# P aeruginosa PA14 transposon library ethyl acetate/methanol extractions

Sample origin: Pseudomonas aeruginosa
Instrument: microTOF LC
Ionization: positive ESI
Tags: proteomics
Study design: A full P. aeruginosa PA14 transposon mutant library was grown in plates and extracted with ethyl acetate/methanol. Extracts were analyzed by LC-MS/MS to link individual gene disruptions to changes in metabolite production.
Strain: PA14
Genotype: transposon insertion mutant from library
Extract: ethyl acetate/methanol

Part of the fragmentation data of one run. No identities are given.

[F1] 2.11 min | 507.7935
# mass | norm. int.
491.2406 | 7
476.2556 | 7
475.2157 | 16
474.2129 | 28
473.2279 | 19
448.2655 | 7
446.2165 | 12
364.1833 | 13
363.1819 | 45
346.1562 | 21
345.1699 | 23
339.2045 | 7
328.6865 | 9
328.1869 | 20
315.1722 | 12
314.1741 | 58
300.1470 | 7
286.1408 | 7
266.1268 | 38
249.1052 | 8
246.1241 | 13
237.1199 | 21
235.1187 | 18
219.1289 | 7
218.1235 | 17
217.1210 | 100
213.1257 | 10
209.0989 | 8
208.1110 | 19
195.1154 | 9
191.0858 | 16
181.0987 | 13
180.1173 | 8
155.0974 | 12
110.0735 | 31
70.0682 | 13

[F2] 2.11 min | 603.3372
# mass | norm. int.
504.2489 | 5
407.1917 | 9
360.1952 | 6
342.1816 | 3
261.1252 | 6
245.1310 | 8
244.1334 | 100
233.1323 | 6
227.1068 | 7
197.1301 | 14
169.1351 | 11
147.0793 | 14
136.0779 | 5

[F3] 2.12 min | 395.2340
# mass | norm. int.
348.1927 | 13
347.1422 | 10
346.1473 | 14
345.1695 | 22
338.1321 | 12
328.1450 | 17
327.1652 | 14
324.1204 | 12
322.1778 | 17
314.1685 | 17
293.2087 | 14
267.1327 | 17
266.1274 | 100
250.7182 | 10
249.1065 | 32
248.1233 | 21
244.1381 | 9
236.1297 | 9
233.0734 | 9
221.1034 | 14
217.1195 | 49
211.1352 | 16
208.1172 | 14
205.1101 | 20
181.1001 | 23
176.0912 | 12
165.1024 | 10
161.0972 | 12
155.0986 | 79
142.0898 | 9
136.0761 | 10
123.0561 | 9
121.0491 | 12
120.0767 | 12
110.0732 | 73
70.0671 | 35

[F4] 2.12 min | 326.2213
# mass | norm. int.
322.1767 | 7
321.1958 | 7
281.1323 | 7
276.1699 | 8
231.0248 | 9
230.1605 | 7
229.1566 | 54
226.1098 | 7
217.1236 | 17
215.1417 | 25
214.1190 | 7
213.1249 | 47
212.0886 | 7
211.1440 | 16
209.0994 | 10
199.1127 | 24
192.1202 | 8
190.0284 | 14
187.1373 | 7
185.1620 | 13
185.1024 | 19
184.1526 | 15
183.1513 | 100
182.0966 | 14
181.0976 | 20
172.0414 | 20
170.1033 | 9
167.1564 | 7
146.0278 | 17
138.1287 | 8
123.0702 | 7
116.0725 | 11
102.0604 | 6
98.0690 | 7
86.0966 | 33
70.0673 | 31

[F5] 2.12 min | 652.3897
# mass | norm. int.
635.3613 | 3
634.3611 | 8
530.2191 | 2
453.4025 | 4
437.2552 | 3
436.2527 | 7
427.2615 | 6
419.2299 | 10
340.2068 | 3
339.2074 | 23
323.1824 | 4
322.1801 | 19
321.1836 | 9
315.1774 | 15
314.1765 | 100
296.1641 | 3
294.1844 | 4
276.1708 | 6
244.1350 | 4
229.1618 | 3
226.1211 | 6
218.1217 | 3
217.1231 | 36
213.1305 | 6
211.1517 | 4
209.1084 | 3
208.1105 | 22
207.1069 | 5
198.1331 | 3
183.1544 | 5
181.0963 | 3
180.1150 | 3
165.1388 | 2
126.0654 | 3
87.0953 | 3
86.1009 | 4

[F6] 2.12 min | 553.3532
# mass | norm. int.
440.2360 | 4
363.1796 | 3
343.1949 | 3
340.1982 | 2
339.2003 | 4
327.1666 | 6
322.1381 | 3
321.1434 | 4
320.1504 | 3
310.2169 | 7
292.2138 | 3
283.1505 | 3
266.1183 | 3
246.1314 | 4
245.1273 | 15
244.1324 | 100
239.1465 | 4
230.1159 | 5
229.1528 | 7
227.1038 | 6
213.1145 | 5
212.1132 | 8
211.1452 | 42
197.1314 | 7
184.1513 | 3
183.1521 | 18
182.9319 | 3
171.0691 | 3
167.0823 | 4
166.0621 | 3
147.0788 | 20
130.0543 | 3
111.0801 | 3
86.0988 | 3
84.0470 | 4
70.0676 | 10

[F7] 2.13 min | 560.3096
# mass | norm. int.
330.2090 | 6
316.1808 | 2
245.1145 | 5
244.1339 | 4
232.1034 | 7
231.1005 | 43
218.1260 | 10
217.1208 | 100
215.1462 | 2
211.1460 | 3
204.1121 | 3
203.1049 | 24
199.1102 | 4
183.1580 | 2
169.1020 | 4
141.1037 | 3
140.0728 | 2
86.0988 | 6
70.0658 | 3

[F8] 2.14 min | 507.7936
# mass | norm. int.
491.2358 | 13
474.2206 | 26
473.2323 | 8
446.2174 | 13
364.1829 | 19
363.1790 | 30
362.2009 | 6
347.1637 | 7
346.1588 | 19
345.1657 | 17
337.7056 | 6
328.6917 | 9
328.1757 | 9
315.1767 | 6
314.1738 | 53
300.1436 | 9
296.1587 | 7
276.1081 | 8
267.1285 | 7
266.1287 | 39
249.0941 | 8
246.1279 | 13
238.1336 | 14
237.1190 | 8
217.1214 | 100
213.1286 | 14
208.1120 | 10
199.1092 | 8
191.0862 | 14
183.1555 | 6
182.0969 | 6
181.1038 | 12
159.0972 | 8
155.0970 | 24
110.0739 | 11
70.0677 | 9

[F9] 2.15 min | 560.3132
# mass | norm. int.
330.2074 | 3
328.1586 | 2
245.1159 | 5
232.1070 | 6
231.1010 | 60
218.1251 | 8
217.1222 | 100
212.1069 | 2
211.1423 | 2
204.1114 | 5
203.1064 | 35
199.1091 | 3
185.0993 | 4
171.1137 | 2
140.0730 | 3
86.0986 | 6
70.0675 | 5

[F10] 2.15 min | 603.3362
# mass | norm. int.
504.2510 | 2
489.2391 | 5
441.2379 | 2
407.1903 | 5
361.1996 | 3
360.1966 | 5
342.1805 | 3
326.1724 | 3
315.1747 | 3
261.1278 | 8
245.1348 | 9
244.1333 | 100
233.1294 | 5
231.1083 | 2
229.1044 | 2
227.1034 | 3
226.1198 | 2
217.1198 | 3
197.1327 | 16
169.1344 | 13
147.0834 | 3
136.0764 | 9

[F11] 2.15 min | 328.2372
# mass | norm. int.
321.1897 | 3
311.1069 | 3
304.1595 | 3
296.1638 | 2
276.1611 | 3
276.0682 | 2
272.1738 | 3
259.0842 | 3
255.1418 | 3
230.1610 | 14
229.1583 | 100
226.1294 | 4
215.1409 | 16
214.1205 | 3
213.1255 | 5
211.1393 | 5
210.0902 | 3
209.0936 | 3
191.0680 | 2
186.1710 | 4
185.1721 | 8
184.1635 | 3
183.1535 | 8
181.1090 | 4
180.1153 | 4
180.0554 | 3
171.1361 | 3
170.1369 | 3
169.1323 | 3
154.1462 | 3
138.0914 | 3
122.0754 | 3
120.0542 | 3
116.0766 | 3
86.0990 | 9
70.0670 | 17

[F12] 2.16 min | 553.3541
# mass | norm. int.
440.2499 | 4
343.2029 | 3
327.1671 | 9
310.2132 | 6
310.1363 | 3
309.1492 | 2
292.2071 | 3
264.1363 | 2
245.1332 | 12
244.1321 | 100
229.1524 | 7
227.1035 | 6
213.0996 | 4
212.1073 | 20
211.1481 | 13
201.1252 | 5
197.1289 | 3
196.0632 | 4
184.1130 | 3
183.1535 | 7
147.0789 | 21
116.0730 | 4
70.0671 | 4

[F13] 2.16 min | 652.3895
# mass | norm. int.
635.3405 | 5
634.3721 | 9
524.0001 | 6
505.7468 | 5
465.1791 | 8
437.2747 | 7
436.2581 | 5
427.2536 | 6
391.2356 | 6
378.1935 | 5
339.2032 | 21
323.1851 | 5
322.1784 | 16
321.1970 | 10
315.1760 | 16
314.1742 | 100
296.1612 | 8
296.0925 | 5
276.1759 | 10
256.1376 | 4
244.1385 | 6
229.1575 | 6
226.1152 | 10
220.1212 | 4
217.1197 | 34
211.1410 | 8
210.1232 | 5
209.1212 | 5
208.1129 | 13
204.0910 | 6
202.1378 | 5
201.1240 | 10
195.0802 | 7
181.0975 | 8
180.1153 | 8
126.0584 | 5

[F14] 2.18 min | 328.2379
# mass | norm. int.
322.2198 | 3
321.2012 | 2
294.0831 | 3
276.1772 | 5
270.1060 | 3
253.0963 | 2
235.1418 | 2
230.1611 | 24
229.1583 | 100
226.1198 | 3
216.1483 | 6
215.1423 | 22
213.1300 | 15
208.0992 | 2
207.0890 | 2
198.1249 | 3
194.1256 | 3
192.0970 | 2
192.0264 | 3
191.0742 | 3
190.0264 | 2
186.1710 | 3
185.1655 | 3
184.1585 | 5
183.1535 | 8
172.0379 | 3
169.1387 | 7
153.1478 | 3
152.1083 | 2
120.0904 | 2
116.0756 | 3
98.0629 | 3
87.1014 | 3
86.0972 | 6
70.0686 | 18

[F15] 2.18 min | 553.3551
# mass | norm. int.
440.2539 | 2
311.2127 | 3
310.2093 | 4
245.1338 | 8
244.1329 | 100
227.1051 | 6
212.1420 | 3
211.1485 | 18
184.1515 | 3
183.1522 | 14
169.1348 | 3
147.0785 | 9
130.0545 | 2
86.0990 | 2
70.0670 | 6

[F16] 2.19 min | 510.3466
# mass | norm. int.
485.8480 | 5
475.2092 | 9
474.2123 | 10
473.2318 | 5
415.2180 | 8
395.2664 | 6
371.1604 | 5
346.1580 | 6
337.6874 | 5
329.1580 | 6
324.1899 | 5
315.1841 | 9
314.1756 | 16
312.1868 | 6
295.1582 | 9
267.1270 | 6
266.1270 | 7
263.1455 | 8
254.2232 | 5
249.1030 | 8
244.1368 | 10
243.0566 | 5
237.1248 | 6
235.1279 | 7
232.1311 | 5
217.1236 | 37
214.1302 | 9
213.1269 | 100
208.1084 | 6
199.1480 | 7
197.1281 | 8
172.1550 | 8
171.1564 | 16
169.1380 | 8
110.0748 | 7
84.0413 | 5

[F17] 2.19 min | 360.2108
# mass | norm. int.
313.1635 | 8
312.2054 | 8
309.1941 | 8
271.1217 | 9
259.1561 | 11
251.1024 | 11
247.1168 | 18
241.0632 | 11
230.1628 | 8
229.1600 | 100
227.1371 | 12
218.1396 | 8
217.0708 | 12
215.1466 | 13
215.0812 | 11
212.0926 | 11
209.0646 | 9
201.1059 | 14
189.1136 | 9
186.0318 | 10
183.1165 | 24
180.1067 | 9
170.1119 | 12
167.1238 | 8
166.0871 | 10
158.1178 | 8
155.1581 | 8
154.0801 | 8
141.1267 | 11
129.0678 | 12
119.0936 | 10
116.0799 | 8
112.1173 | 8
110.0748 | 9
86.0990 | 28
70.0677 | 39

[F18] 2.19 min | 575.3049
# mass | norm. int.
482.2297 | 9
459.2178 | 9
447.2619 | 20
430.2340 | 9
429.2231 | 29
428.2153 | 100
350.1864 | 10
332.1658 | 14
331.1664 | 56
326.1953 | 10
323.1720 | 12
314.1615 | 10
304.1928 | 20
296.1199 | 10
283.1093 | 10
253.1572 | 10
245.1320 | 60
244.1328 | 31
243.1361 | 9
232.2477 | 10
227.1274 | 13
218.1374 | 38
217.1364 | 81
211.1078 | 9
201.1331 | 9
200.0497 | 9
195.1137 | 19
194.0989 | 9
185.0940 | 10
183.1565 | 17
175.1015 | 9
172.0546 | 9
157.8855 | 10
141.1040 | 15
120.0820 | 17
117.0651 | 9

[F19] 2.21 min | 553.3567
# mass | norm. int.
407.2686 | 2
343.2009 | 3
310.2138 | 4
245.1348 | 9
244.1338 | 100
227.1044 | 4
211.1479 | 22
197.1319 | 2
183.1523 | 10
169.1359 | 3
147.0789 | 15
130.0547 | 2
86.0993 | 2
70.0685 | 3

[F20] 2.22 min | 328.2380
# mass | norm. int.
326.1779 | 2
322.1883 | 2
304.1922 | 2
296.1412 | 2
282.2128 | 3
273.1100 | 3
261.7686 | 3
244.1540 | 2
242.0633 | 3
230.1632 | 6
229.1600 | 26
228.1232 | 3
216.1453 | 14
215.1429 | 100
211.1380 | 4
193.1140 | 2
185.1573 | 2
184.1528 | 3
183.1449 | 16
181.0829 | 3
172.0626 | 3
170.1408 | 2
169.1356 | 2
167.1564 | 3
166.0539 | 2
162.0370 | 3
153.1351 | 3
152.0844 | 2
146.0453 | 5
130.1124 | 2
117.0845 | 2
116.0746 | 2
93.0533 | 2
86.0981 | 8
84.0762 | 3
70.0705 | 4

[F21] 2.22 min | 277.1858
# mass | norm. int.
264.2089 | 20
244.1316 | 49
227.1053 | 30
213.1499 | 5
212.1536 | 19
211.1476 | 71
209.0563 | 5
197.1284 | 23
196.0662 | 5
194.1326 | 7
184.1566 | 8
183.1511 | 100
180.0962 | 5
170.1417 | 5
169.1361 | 55
165.1454 | 10
153.1360 | 9
152.0978 | 5
151.1242 | 10
147.0786 | 16
138.0735 | 8
137.0743 | 26
134.0979 | 4
131.0521 | 4
130.0524 | 51
125.0725 | 5
120.0762 | 4
115.0928 | 5
109.0737 | 7
98.0597 | 20
87.0993 | 5
86.0994 | 45
84.0444 | 19
72.0855 | 6
71.0688 | 10
70.0670 | 58

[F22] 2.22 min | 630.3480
# mass | norm. int.
553.3343 | 2
484.2549 | 3
456.2623 | 3
415.2262 | 3
394.2017 | 3
391.2023 | 12
387.2038 | 7
370.1931 | 3
369.1986 | 6
359.2146 | 2
338.1936 | 2
309.1949 | 3
245.1308 | 15
244.1328 | 100
240.1378 | 7
228.1162 | 2
227.1139 | 6
222.1194 | 6
188.8065 | 2
147.0806 | 13
129.1068 | 11

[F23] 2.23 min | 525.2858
# mass | norm. int.
522.2137 | 11
417.1690 | 14
413.2463 | 12
357.1951 | 13
355.1859 | 11
354.1295 | 10
351.2205 | 16
314.1813 | 35
311.1806 | 11
308.1071 | 11
303.1591 | 13
296.1589 | 16
295.1438 | 10
277.1639 | 12
268.1707 | 14
266.1182 | 12
251.0615 | 10
245.1304 | 11
244.1335 | 100
233.1323 | 23
229.1618 | 22
214.1189 | 11
211.1516 | 22
210.1083 | 13
209.1023 | 13
206.0990 | 12
204.7651 | 15
195.1123 | 11
183.0884 | 13
182.0793 | 15
169.1319 | 12
163.0855 | 14
147.0773 | 23
141.0961 | 14
120.0832 | 12
86.0988 | 11

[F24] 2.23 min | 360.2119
# mass | norm. int.
312.2168 | 8
305.1046 | 6
303.0703 | 8
283.1345 | 9
281.2070 | 6
279.1690 | 7
272.0470 | 12
263.1317 | 8
247.1121 | 10
247.0376 | 6
238.0830 | 7
235.0827 | 7
230.1594 | 23
229.1535 | 100
229.0373 | 7
226.1290 | 10
217.1432 | 14
215.0807 | 9
212.1330 | 7
211.1537 | 11
200.1214 | 9
197.1387 | 7
188.0715 | 6
183.1448 | 8
181.1051 | 6
170.1365 | 10
160.0955 | 8
147.0717 | 8
136.0910 | 11
132.1010 | 11
132.0171 | 10
123.1339 | 16
120.0832 | 12
114.0898 | 9
113.0708 | 7
70.0694 | 17

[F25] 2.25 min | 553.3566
# mass | norm. int.
440.2611 | 2
343.2043 | 3
310.2164 | 5
292.2051 | 2
245.1308 | 12
244.1344 | 100
229.1629 | 3
227.1074 | 6
211.1492 | 24
198.1317 | 2
197.1293 | 3
183.1520 | 15
169.1382 | 3
147.0804 | 16
130.0527 | 3
86.0963 | 2

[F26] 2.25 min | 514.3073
# mass | norm. int.
496.2786 | 7
473.8118 | 5
417.2349 | 7
416.2214 | 23
415.2237 | 100
401.2051 | 6
383.1967 | 15
369.2191 | 7
355.2034 | 10
319.1745 | 5
318.1687 | 10
302.1404 | 11
300.1506 | 7
286.1339 | 8
285.1294 | 19
284.1282 | 87
266.1179 | 8
261.1498 | 21
256.1316 | 14
255.1490 | 7
254.1559 | 12
244.1392 | 9
243.1382 | 44
229.1574 | 11
197.1305 | 32
195.0682 | 5
187.0726 | 16
183.1548 | 7
170.1354 | 6
169.1365 | 23
159.0785 | 17
155.0846 | 38
132.1043 | 6
127.0889 | 13
86.0990 | 7
70.0660 | 7

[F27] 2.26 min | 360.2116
# mass | norm. int.
309.1829 | 5
294.1924 | 4
289.2495 | 4
289.1194 | 5
249.0862 | 4
248.1067 | 9
247.1224 | 6
245.1281 | 7
230.1637 | 8
229.1566 | 100
220.1213 | 5
217.1472 | 7
215.0862 | 11
211.1541 | 6
207.1165 | 6
203.0905 | 7
202.1106 | 5
201.1179 | 5
197.1391 | 8
181.1005 | 12
168.0976 | 4
167.0744 | 5
155.0945 | 7
153.0689 | 4
150.0477 | 6
148.0787 | 5
146.1235 | 5
139.0594 | 6
120.0878 | 7
116.0730 | 17
106.0528 | 4
104.0536 | 4
98.0187 | 4
97.0618 | 6
86.0990 | 15
70.0669 | 17

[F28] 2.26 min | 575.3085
# mass | norm. int.
575.3101 | 16
470.2358 | 8
462.2318 | 6
455.2104 | 8
429.2241 | 9
428.2199 | 100
411.1859 | 6
366.2277 | 5
363.1964 | 6
342.1846 | 8
341.1826 | 5
335.1502 | 5
332.1590 | 6
331.1666 | 57
323.1860 | 7
314.1514 | 13
273.9329 | 6
246.1383 | 14
245.1340 | 37
244.1449 | 7
234.1149 | 11
226.1235 | 20
218.1364 | 10
217.1345 | 62
216.1003 | 29
211.1469 | 10
203.0850 | 5
195.1168 | 7
187.1077 | 6
175.1207 | 5
126.0656 | 7
121.0875 | 7
120.0834 | 20
106.0528 | 9
74.0606 | 5
70.0668 | 17

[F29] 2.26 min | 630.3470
# mass | norm. int.
627.2839 | 16
529.8531 | 10
481.5720 | 13
472.2590 | 16
455.1832 | 15
449.1440 | 13
419.1920 | 64
417.2220 | 11
415.2224 | 56
391.1998 | 32
370.6816 | 13
351.1950 | 11
347.1474 | 12
306.1193 | 17
284.1372 | 16
268.1504 | 11
266.1356 | 10
245.1407 | 17
244.1308 | 100
240.1373 | 11
231.1221 | 10
229.1481 | 10
227.1274 | 11
222.1175 | 11
213.0845 | 13
200.1398 | 12
195.1178 | 13
191.1088 | 12
186.1089 | 10
181.1005 | 12
167.1238 | 13
155.0945 | 10
147.0797 | 15
110.0748 | 13
88.0439 | 14
86.0990 | 19

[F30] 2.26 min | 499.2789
# mass | norm. int.
476.2292 | 11
475.2163 | 31
474.2124 | 52
463.8054 | 12
456.1902 | 13
446.2223 | 38
445.2017 | 15
402.2036 | 12
363.1793 | 31
352.1978 | 11
347.1621 | 21
346.1493 | 31
322.1615 | 11
318.1494 | 20
314.1756 | 38
303.1598 | 15
300.1512 | 11
293.1920 | 11
292.1623 | 10
272.1413 | 13
266.1251 | 33
230.1057 | 13
228.1388 | 11
218.1229 | 13
217.1226 | 100
211.1541 | 16
199.1065 | 11
197.1391 | 15
191.0793 | 13
181.1040 | 26
162.1023 | 13
156.0884 | 13
147.1106 | 11
137.0821 | 11
110.0780 | 27
70.0677 | 15

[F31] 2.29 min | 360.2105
# mass | norm. int.
355.2109 | 2
312.1924 | 3
309.1943 | 2
264.1468 | 5
263.1449 | 11
249.0985 | 3
239.1471 | 3
238.0836 | 2
231.1619 | 4
230.1626 | 11
230.0689 | 3
229.1592 | 100
217.1387 | 8
213.1319 | 4
202.1107 | 2
195.0772 | 2
183.1566 | 4
183.0962 | 2
181.1067 | 7
178.1361 | 2
153.1006 | 4
129.1113 | 2
120.0851 | 4
104.0557 | 3
98.0945 | 3
87.1015 | 3
70.0683 | 6

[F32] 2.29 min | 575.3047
# mass | norm. int.
575.3094 | 7
470.2486 | 6
447.2655 | 4
429.2213 | 16
428.2164 | 100
410.2091 | 6
342.1765 | 3
332.1617 | 8
331.1664 | 35
324.7183 | 4
323.1730 | 4
314.1444 | 5
251.1517 | 6
246.1356 | 7
245.1340 | 51
244.1227 | 5
234.1122 | 13
230.1124 | 5
227.1183 | 4
226.1220 | 35
223.1575 | 7
218.1379 | 12
217.1369 | 67
216.0982 | 11
213.1562 | 5
212.1093 | 4
211.1502 | 4
199.0773 | 6
198.1283 | 9
195.1187 | 6
126.0613 | 4
121.0844 | 8
120.0869 | 19
101.0778 | 5
98.0666 | 5
70.0682 | 14

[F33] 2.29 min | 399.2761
# mass | norm. int.
363.2088 | 3
360.1296 | 3
323.1236 | 3
300.2921 | 4
271.1758 | 3
266.1190 | 5
256.1684 | 3
230.1575 | 8
229.1583 | 100
226.1200 | 3
219.1200 | 4
213.1226 | 3
212.0897 | 3
205.0850 | 4
199.1132 | 3
196.0488 | 3
195.0970 | 3
189.0612 | 3
184.1501 | 3
183.1501 | 26
183.0924 | 3
182.7945 | 4
181.8047 | 4
181.1606 | 3
177.0942 | 3
171.0612 | 3
157.1495 | 4
157.0856 | 4
155.0850 | 8
143.1179 | 26
127.1272 | 3
126.0872 | 3
116.0731 | 3
106.0529 | 3
97.9935 | 4
70.0687 | 12

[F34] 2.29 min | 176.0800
# mass | norm. int.
176.0785 | 11
174.0974 | 13
162.0618 | 4
160.0738 | 14
159.0720 | 100
158.0551 | 4
157.0457 | 5
146.0688 | 3
144.0497 | 5
132.0761 | 3
131.0743 | 10
130.0713 | 8
120.0555 | 8
119.0380 | 2
103.0548 | 4
93.0352 | 3
91.0599 | 4
80.0121 | 4

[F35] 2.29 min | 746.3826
# mass | norm. int.
683.3626 | 19
682.3622 | 50
610.6957 | 9
503.2130 | 8
489.3069 | 8
488.3037 | 13
476.2199 | 22
475.2117 | 14
445.3096 | 9
415.2065 | 7
412.2050 | 8
411.2084 | 8
356.1305 | 13
336.2016 | 9
329.1368 | 7
328.1303 | 10
292.1353 | 14
285.8339 | 8
271.1515 | 14
263.1635 | 7
259.0804 | 24
246.0773 | 7
245.1434 | 17
244.1691 | 100
231.0808 | 7
229.1695 | 9
227.1634 | 18
226.1543 | 35
225.1218 | 7
218.1423 | 16
217.1352 | 67
195.0838 | 17
167.0855 | 11
163.0859 | 7
147.1164 | 32
70.0677 | 15

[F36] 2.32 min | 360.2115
# mass | norm. int.
312.1945 | 3
231.1620 | 4
230.1628 | 11
229.1586 | 100
201.1127 | 3
184.1499 | 2
183.1522 | 5
181.1010 | 6
125.0727 | 4
104.0549 | 12
98.0619 | 4
70.0685 | 9

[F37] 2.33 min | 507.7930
# mass | norm. int.
491.2360 | 12
476.2614 | 27
474.2088 | 31
473.2260 | 21
446.2165 | 22
363.1788 | 46
347.1518 | 12
346.1640 | 56
345.1699 | 45
339.2040 | 12
328.6700 | 10
328.1870 | 32
318.1581 | 22
316.1851 | 10
315.1772 | 19
314.1770 | 53
293.2092 | 10
267.1277 | 18
266.1262 | 42
263.1323 | 20
246.1218 | 14
245.1210 | 20
237.1107 | 10
235.1156 | 17
229.1638 | 11
226.1215 | 23
218.1256 | 10
217.1211 | 100
213.1287 | 26
208.1104 | 15
191.0844 | 27
182.0969 | 19
155.0950 | 52
129.0750 | 10
110.0717 | 15
86.0990 | 12

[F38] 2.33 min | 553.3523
# mass | norm. int.
474.3947 | 9
474.2003 | 8
441.2484 | 9
440.2591 | 15
343.1912 | 10
326.1998 | 7
325.1861 | 25
309.1507 | 9
307.2014 | 6
287.1609 | 7
283.1526 | 6
280.1717 | 6
267.1411 | 15
245.1157 | 51
244.1332 | 79
243.1461 | 7
233.1274 | 9
230.1177 | 62
229.1571 | 100
213.1245 | 33
212.1052 | 22
211.1458 | 27
207.0981 | 9
197.1321 | 12
184.1153 | 8
183.1510 | 19
176.0746 | 7
169.1356 | 7
167.0850 | 9
148.0787 | 10
147.0738 | 9
136.0783 | 8
130.0545 | 6
113.0303 | 7
87.0539 | 6
86.1039 | 6

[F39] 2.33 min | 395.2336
# mass | norm. int.
363.1748 | 24
353.1473 | 11
334.1940 | 7
314.1640 | 11
303.0488 | 8
302.1506 | 7
268.1279 | 8
266.1281 | 100
258.1514 | 7
251.0923 | 7
249.1049 | 33
248.1145 | 18
247.0681 | 7
244.1112 | 8
227.1082 | 7
217.1225 | 54
213.1225 | 8
211.1449 | 17
210.0935 | 7
207.1119 | 11
195.1305 | 8
183.1480 | 6
181.1090 | 6
169.1045 | 7
167.1073 | 8
155.0968 | 26
151.1005 | 7
150.0633 | 10
127.0624 | 7
123.0563 | 8
122.0754 | 7
116.0730 | 21
110.0740 | 41
93.0474 | 7
86.0990 | 16
70.0730 | 8

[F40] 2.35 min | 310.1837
# mass | norm. int.
308.1006 | 4
300.1747 | 16
297.1520 | 4
264.1620 | 4
261.1302 | 4
259.1869 | 4
246.1630 | 5
245.1708 | 16
244.1688 | 100
240.1140 | 4
237.1304 | 4
229.1012 | 4
227.1434 | 7
226.1590 | 24
224.1496 | 3
219.2615 | 5
218.1435 | 6
217.1372 | 56
213.0853 | 3
209.1305 | 9
203.1152 | 3
184.1154 | 4
181.1024 | 11
178.1360 | 3
159.0893 | 4
153.1005 | 3
151.1232 | 3
147.1156 | 42
130.0882 | 14
120.0845 | 23
115.0920 | 7
107.0445 | 4
104.0537 | 22
84.0828 | 17
71.0690 | 4
70.0670 | 52
